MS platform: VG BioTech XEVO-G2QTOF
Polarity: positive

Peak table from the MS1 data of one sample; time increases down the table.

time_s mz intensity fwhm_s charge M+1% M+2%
430 227.163 1.5e2 1 - - -
430 102.035 1.3e2 1 - - -
430 91.504 1.2e2 2 - - -
430 589.212 2.8e2 4 - - -
430 530.189 1.1e2 4 - - -
431 153.126 1.7e2 2 - - -
431 94.044 1.5e2 2 - - -
431 589.228 1.3e2 4 - - -
431 149.930 1.1e2 1 - - -
431 184.988 3.5e2 3 - - -
431 529.191 2.1e2 4 - - -
431 110.520 1.6e2 2 - - -
431 186.962 1.2e2 5 - - -
431 199.170 2.0e2 6 - - -
433 113.018 1.6e2 3 - - -
433 149.135 1.1e2 3 - - -
433 90.506 2.0e2 3 - - -
433 89.508 1.7e2 3 - - -
433 153.127 1.5e2 1 - - -
433 111.521 2.5e2 8 - - -
433 147.930 1.4e2 3 - - -
434 169.975 1.3e2 5 - - -
434 523.210 1.1e2 3 - - -
434 163.038 1.4e2 4 - - -
434 165.982 1.3e2 4 - - -
434 158.007 1.2e2 2 - - -
435 468.245 1.8e2 2 - - -
435 142.124 1.3e2 4 - - -
435 223.989 2.0e2 4 - - -
435 139.985 2.0e2 2 - - -
435 530.308 1.2e2 3 - - -
435 128.953 1.1e2 2 - - -
435 130.966 1.4e2 4 - - -
435 156.991 2.2e2 3 - - -
435 153.127 1.3e2 2 - - -
436 186.953 2.0e2 2 - - -
436 199.168 1.8e2 2 - - -
436 112.518 1.7e2 1 - - -
436 190.961 1.1e2 1 - - -
436 237.187 1.2e2 3 - - -
436 169.978 1.6e2 3 - - -
436 158.967 1.6e2 3 - - -
436 154.991 1.3e2 1 - - -
436 141.984 1.2e2 9 - - -
436 239.162 1.1e2 1 - - -
436 130.048 1.7e2 1 - - -
436 253.215 1.3e2 7 - - -
437 204.135 2.3e2 3 - - -
437 184.988 2.0e2 1 - - -
437 251.197 1.6e2 2 - - -
437 130.966 1.3e2 1 - - -
437 90.500 1.2e2 1 - - -
437 195.992 1.1e2 2 - - -
437 89.505 1.4e2 3 - - -
437 204.138 1.3e2 2 - - -
437 149.929 1.1e2 3 - - -
437 224.167 1.1e2 1 - - -
437 111.523 3.2e2 5 - - -
438 167.139 1.6e2 2 - - -
438 188.960 1.2e2 1 - - -
438 158.004 1.7e2 1 - - -
438 167.143 1.5e2 2 - - -
438 148.061 1.4e2 5 - - -
439 197.154 2.2e2 1 - - -
439 188.956 2.1e2 2 - - -
439 186.981 1.8e2 7 - - -
439 228.266 2.6e2 1 - - -
439 149.931 1.8e2 1 - - -
439 142.122 1.3e2 2 - - -
439 223.994 1.2e2 2 - - -
439 213.187 1.2e2 1 - - -
439 186.987 1.1e2 2 - - -
439 499.227 2.4e2 2 - - -
439 295.228 1.4e2 2 - - -
439 199.171 1.9e2 2 - - -
439 295.236 1.2e2 1 - - -
439 251.201 1.2e2 1 - - -
439 140.995 1.1e2 1 - - -
440 499.237 3.5e2 3 - - -
440 186.955 2.2e2 3 - - -
440 102.034 1.5e2 2 - - -
440 153.131 1.2e2 5 - - -
440 139.988 2.7e2 8 - - -
440 516.265 1.7e2 1 - - -
440 169.980 1.2e2 2 - - -
440 154.988 1.3e2 6 - - -
440 182.962 1.3e2 3 - - -
440 147.934 1.2e2 2 - - -
440 544.289 1.1e2 3 - - -
440 169.976 1.6e2 3 - - -
440 156.990 1.5e2 4 - - -
440 158.001 1.3e2 1 - - -
440 185.154 1.1e2 2 - - -
441 293.206 1.4e2 2 - - -
441 182.983 1.3e2 5 - - -
441 269.210 1.2e2 3 - - -
441 223.990 1.2e2 4 - - -
441 253.214 1.7e2 3 - - -
441 195.994 1.5e2 5 - - -
443 90.510 1.8e2 3 - - -
